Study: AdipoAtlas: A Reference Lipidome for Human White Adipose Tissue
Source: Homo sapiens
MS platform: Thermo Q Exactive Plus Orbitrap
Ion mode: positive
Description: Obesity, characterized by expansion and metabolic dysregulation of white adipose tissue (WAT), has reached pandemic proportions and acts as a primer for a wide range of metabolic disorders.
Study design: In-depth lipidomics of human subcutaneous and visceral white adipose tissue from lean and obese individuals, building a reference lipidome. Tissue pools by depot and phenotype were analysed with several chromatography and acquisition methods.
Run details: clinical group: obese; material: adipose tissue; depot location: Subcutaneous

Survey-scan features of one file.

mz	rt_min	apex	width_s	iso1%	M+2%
221.115	11.92	4.5e5	5	-	-
154.109	11.92	4.5e5	3	-	-
157.109	11.92	4.4e5	4	-	-
199.999	11.93	1.7e6	3	-	-
162.113	11.93	1.6e6	3	-	-
186.996	11.93	1.6e6	5	-	-
180.895	11.93	1.3e6	5	-	-
202.975	11.93	1.2e6	4	-	-
268.999	11.93	9.0e5	5	-	-
235.013	11.93	8.2e5	4	-	-
202.994	11.93	7.2e5	5	-	-
183.062	11.93	6.9e5	3	-	-
218.949	11.93	5.7e5	5	-	-
261.182	11.93	4.8e5	3	-	-
233.915	11.93	4.4e5	6	-	-
156.077	11.94	1.5e6	13	-	-
202.109	11.96	1.8e6	4	-	-
214.084	11.97	4.7e5	4	-	-
214.095	11.98	4.6e5	9	-	-
164.921	11.99	1.6e6	5	-	-
159.970	11.99	1.1e6	2	-	-
199.999	11.99	1.1e6	2	-	-
158.013	11.99	8.8e5	2	-	-
165.051	11.99	6.1e5	4	-	-
158.973	11.99	4.7e5	2	-	-
258.146	12.00	9.5e5	4	-	-
233.115	12.00	6.5e5	8	-	-
244.131	12.00	6.2e5	8	-	-
286.178	12.00	4.9e5	4	-	-
257.151	12.01	5.6e5	4	-	-
160.074	12.01	4.9e5	3	-	-
181.029	12.02	1.9e6	2	-	-
160.074	12.07	8.7e5	5	-	-
159.067	12.07	7.5e5	12	-	-
170.027	12.07	6.4e5	10	-	-
162.090	12.07	6.2e5	6	-	-
175.098	12.08	3.0e6	7	-	-
202.109	12.08	2.4e6	6	-	-
214.109	12.08	7.0e5	2	-	-
157.975	12.09	3.0e6	2	-	-
